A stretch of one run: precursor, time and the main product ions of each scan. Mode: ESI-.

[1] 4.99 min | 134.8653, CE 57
|mass|Rel. Int. (%)|
|-----|-----|
|90.0201|1|
|134.8654|100|

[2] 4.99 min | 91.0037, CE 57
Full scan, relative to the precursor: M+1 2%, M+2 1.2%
|mass|Rel. Int. (%)|
|-----|-----|
|52.9260|100|
|65.1988|84|

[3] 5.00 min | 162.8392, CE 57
|mass|Rel. Int. (%)|
|-----|-----|
|61.9883|8|
|84.0454|5|
|103.8483|2|
|116.9268|2|
|162.8392|100|

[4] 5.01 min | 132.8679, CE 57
|mass|Rel. Int. (%)|
|-----|-----|
|71.0141|1|
|93.0901|1|
|132.8680|100|

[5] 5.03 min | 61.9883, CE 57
|mass|Rel. Int. (%)|
|-----|-----|
|61.9883|100|

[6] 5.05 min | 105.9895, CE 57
|mass|Rel. Int. (%)|
|-----|-----|
|59.9964|100|
|105.9894|10|

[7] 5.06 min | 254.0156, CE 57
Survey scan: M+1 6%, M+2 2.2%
|mass|Rel. Int. (%)|
|-----|-----|
|61.9883|100|

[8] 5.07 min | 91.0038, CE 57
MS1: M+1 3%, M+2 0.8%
|mass|Rel. Int. (%)|
|-----|-----|
|67.3437|90|
|70.3048|85|
|71.8164|100|
|87.9253|89|

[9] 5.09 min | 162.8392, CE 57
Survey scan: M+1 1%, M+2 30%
|mass|Rel. Int. (%)|
|-----|-----|
|61.9883|6|
|65.0972|1|
|84.0457|3|
|130.0142|1|
|162.8392|100|

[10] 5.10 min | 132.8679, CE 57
|mass|Rel. Int. (%)|
|-----|-----|
|54.3583|1|
|61.9638|1|
|132.8679|100|

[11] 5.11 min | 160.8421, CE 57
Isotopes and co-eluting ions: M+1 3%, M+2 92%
|mass|Rel. Int. (%)|
|-----|-----|
|61.9882|1|
|87.0086|1|
|110.0510|1|
|113.9627|1|
|116.9285|3|
|160.8422|100|

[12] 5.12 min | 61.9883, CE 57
|mass|Rel. Int. (%)|
|-----|-----|
|61.9883|100|

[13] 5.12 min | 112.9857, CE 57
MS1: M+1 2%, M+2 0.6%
|mass|Rel. Int. (%)|
|-----|-----|
|68.9958|100|
|112.9854|4|

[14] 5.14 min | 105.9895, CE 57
|mass|Rel. Int. (%)|
|-----|-----|
|59.9964|100|
|105.9894|11|

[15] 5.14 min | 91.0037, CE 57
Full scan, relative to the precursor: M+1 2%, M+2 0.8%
|mass|Rel. Int. (%)|
|-----|-----|
|52.9469|89|
|53.9984|88|
|75.9223|100|
|83.9585|88|

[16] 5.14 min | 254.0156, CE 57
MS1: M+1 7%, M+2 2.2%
|mass|Rel. Int. (%)|
|-----|-----|
|61.9883|100|

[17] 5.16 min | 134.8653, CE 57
|mass|Rel. Int. (%)|
|-----|-----|
|118.0761|1|
|134.8654|100|

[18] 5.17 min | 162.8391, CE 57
|mass|Rel. Int. (%)|
|-----|-----|
|61.9884|7|
|65.9084|1|
|66.0098|1|
|115.1235|1|
|162.8392|100|

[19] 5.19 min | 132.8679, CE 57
|mass|Rel. Int. (%)|
|-----|-----|
|62.9990|1|
|132.8680|100|

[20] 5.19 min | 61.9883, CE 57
|mass|Rel. Int. (%)|
|-----|-----|
|61.9883|100|

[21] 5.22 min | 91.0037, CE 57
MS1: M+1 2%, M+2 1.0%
|mass|Rel. Int. (%)|
|-----|-----|
|55.8451|91|
|81.4198|100|

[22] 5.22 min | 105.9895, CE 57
|mass|Rel. Int. (%)|
|-----|-----|
|59.9964|100|
|66.3888|3|
|99.3470|3|
|101.6846|4|
|103.8116|3|
|105.9895|12|

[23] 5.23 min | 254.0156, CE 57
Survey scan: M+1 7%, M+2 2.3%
|mass|Rel. Int. (%)|
|-----|-----|
|61.9883|100|

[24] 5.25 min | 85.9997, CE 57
|mass|Rel. Int. (%)|
|-----|-----|
|62.4542|94|
|69.3209|98|
|73.4621|100|

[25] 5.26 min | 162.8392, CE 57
|mass|Rel. Int. (%)|
|-----|-----|
|61.9883|8|
|84.0454|1|
|162.8392|100|

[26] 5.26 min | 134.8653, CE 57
|mass|Rel. Int. (%)|
|-----|-----|
|70.0111|1|
|134.8654|100|

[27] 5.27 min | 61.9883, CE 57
|mass|Rel. Int. (%)|
|-----|-----|
|61.9883|100|

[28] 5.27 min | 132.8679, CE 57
|mass|Rel. Int. (%)|
|-----|-----|
|96.0384|1|
|132.8679|100|

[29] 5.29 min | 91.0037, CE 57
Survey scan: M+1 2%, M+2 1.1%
|mass|Rel. Int. (%)|
|-----|-----|
|52.9483|86|
|53.7099|95|
|53.9889|100|
|76.6836|96|

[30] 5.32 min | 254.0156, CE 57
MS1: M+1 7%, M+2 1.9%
|mass|Rel. Int. (%)|
|-----|-----|
|61.9883|100|

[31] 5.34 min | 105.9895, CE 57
|mass|Rel. Int. (%)|
|-----|-----|
|59.9964|100|
|68.3433|3|
|86.5835|3|
|105.9894|15|

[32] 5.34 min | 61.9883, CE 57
|mass|Rel. Int. (%)|
|-----|-----|
|61.9883|100|

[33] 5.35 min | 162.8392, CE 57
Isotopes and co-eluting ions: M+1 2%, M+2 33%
|mass|Rel. Int. (%)|
|-----|-----|
|61.9883|5|
|84.0459|1|
|104.9032|1|
|162.8391|100|

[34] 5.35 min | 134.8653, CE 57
|mass|Rel. Int. (%)|
|-----|-----|
|63.0837|1|
|92.8742|1|
|134.8654|100|

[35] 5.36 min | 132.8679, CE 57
|mass|Rel. Int. (%)|
|-----|-----|
|65.9717|1|
|132.8679|100|

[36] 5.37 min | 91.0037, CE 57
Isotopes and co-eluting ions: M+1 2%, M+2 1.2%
|mass|Rel. Int. (%)|
|-----|-----|
|51.5731|85|
|75.3586|100|
|86.5377|94|

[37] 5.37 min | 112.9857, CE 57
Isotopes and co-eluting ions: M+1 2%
|mass|Rel. Int. (%)|
|-----|-----|
|68.9958|100|
|112.9852|4|

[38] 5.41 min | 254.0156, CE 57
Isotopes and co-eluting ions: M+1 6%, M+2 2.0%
|mass|Rel. Int. (%)|
|-----|-----|
|61.9883|100|

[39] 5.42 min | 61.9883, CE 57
|mass|Rel. Int. (%)|
|-----|-----|
|61.9883|100|

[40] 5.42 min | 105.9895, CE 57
|mass|Rel. Int. (%)|
|-----|-----|
|59.9964|100|
|68.7473|4|
|91.4027|4|
|99.3327|3|
|105.9896|11|

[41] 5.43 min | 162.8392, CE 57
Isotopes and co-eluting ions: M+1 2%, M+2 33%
|mass|Rel. Int. (%)|
|-----|-----|
|61.9468|1|
|61.9884|5|
|66.0098|2|
|82.0271|1|
|162.8392|100|

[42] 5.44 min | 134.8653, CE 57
|mass|Rel. Int. (%)|
|-----|-----|
|54.0262|1|
|102.9764|1|
|134.8655|100|

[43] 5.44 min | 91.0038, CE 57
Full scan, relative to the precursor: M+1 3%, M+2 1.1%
|mass|Rel. Int. (%)|
|-----|-----|
|74.7328|85|
|83.9823|92|
|87.3168|100|

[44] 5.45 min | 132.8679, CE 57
|mass|Rel. Int. (%)|
|-----|-----|
|56.0067|1|
|64.9333|1|
|89.0530|1|
|123.8793|1|
|132.8679|100|

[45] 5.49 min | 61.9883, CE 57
|mass|Rel. Int. (%)|
|-----|-----|
|61.9883|100|

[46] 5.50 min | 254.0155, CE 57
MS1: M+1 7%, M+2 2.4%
|mass|Rel. Int. (%)|
|-----|-----|
|61.9883|100|

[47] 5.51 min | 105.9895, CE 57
|mass|Rel. Int. (%)|
|-----|-----|
|59.9964|100|
|70.0275|5|
|86.2313|5|
|104.4013|5|
|105.9894|13|

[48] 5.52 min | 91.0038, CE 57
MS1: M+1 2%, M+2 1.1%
|mass|Rel. Int. (%)|
|-----|-----|
|55.4532|100|
|61.1608|84|

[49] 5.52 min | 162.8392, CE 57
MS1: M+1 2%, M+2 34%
|mass|Rel. Int. (%)|
|-----|-----|
|61.9883|4|
|83.0638|1|
|89.9266|1|
|91.9701|1|
|104.9055|1|
|162.8392|100|

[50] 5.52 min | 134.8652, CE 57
|mass|Rel. Int. (%)|
|-----|-----|
|92.0250|1|
|96.0933|1|
|134.8654|100|

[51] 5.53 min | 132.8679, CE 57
|mass|Rel. Int. (%)|
|-----|-----|
|132.8679|100|
|132.8929|2|
|133.0674|1|

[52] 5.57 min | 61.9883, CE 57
|mass|Rel. Int. (%)|
|-----|-----|
|61.9883|100|

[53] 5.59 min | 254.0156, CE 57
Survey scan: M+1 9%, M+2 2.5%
|mass|Rel. Int. (%)|
|-----|-----|
|61.9883|100|
|217.8502|3|

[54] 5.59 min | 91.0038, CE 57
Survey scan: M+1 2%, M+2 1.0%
|mass|Rel. Int. (%)|
|-----|-----|
|53.0958|100|
|60.1006|97|

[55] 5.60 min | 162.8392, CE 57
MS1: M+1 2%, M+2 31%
|mass|Rel. Int. (%)|
|-----|-----|
|61.9883|4|
|112.9467|1|
|162.8392|100|

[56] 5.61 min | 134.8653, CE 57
|mass|Rel. Int. (%)|
|-----|-----|
|134.8390|1|
|134.8654|100|
|134.8975|1|

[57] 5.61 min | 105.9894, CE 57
|mass|Rel. Int. (%)|
|-----|-----|
|59.9964|100|
|86.2163|4|
|93.7828|4|
|98.4884|4|
|105.9895|13|

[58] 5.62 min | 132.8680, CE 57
|mass|Rel. Int. (%)|
|-----|-----|
|71.0139|1|
|79.8999|1|
|132.8679|100|

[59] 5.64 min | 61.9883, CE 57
|mass|Rel. Int. (%)|
|-----|-----|
|61.9883|100|

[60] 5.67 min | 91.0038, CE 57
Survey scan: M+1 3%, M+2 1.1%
|mass|Rel. Int. (%)|
|-----|-----|
|54.1404|88|
|60.1582|84|
|60.2957|96|
|83.3108|100|

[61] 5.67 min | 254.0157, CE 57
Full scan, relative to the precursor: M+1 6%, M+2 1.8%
|mass|Rel. Int. (%)|
|-----|-----|
|61.9883|100|
|85.8794|3|
|122.1561|3|
|217.8489|4|

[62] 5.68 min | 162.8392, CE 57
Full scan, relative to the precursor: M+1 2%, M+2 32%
|mass|Rel. Int. (%)|
|-----|-----|
|61.9882|4|
|66.0099|1|
|104.9020|1|
|105.0634|1|
|131.0775|1|
|162.8392|100|

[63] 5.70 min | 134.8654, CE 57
|mass|Rel. Int. (%)|
|-----|-----|
|69.9880|1|
|81.8709|1|
|134.8654|100|

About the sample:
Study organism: Eggerthella lenta
Instrument: Thermo Q Exactive HF hybrid Orbitrap
Sample: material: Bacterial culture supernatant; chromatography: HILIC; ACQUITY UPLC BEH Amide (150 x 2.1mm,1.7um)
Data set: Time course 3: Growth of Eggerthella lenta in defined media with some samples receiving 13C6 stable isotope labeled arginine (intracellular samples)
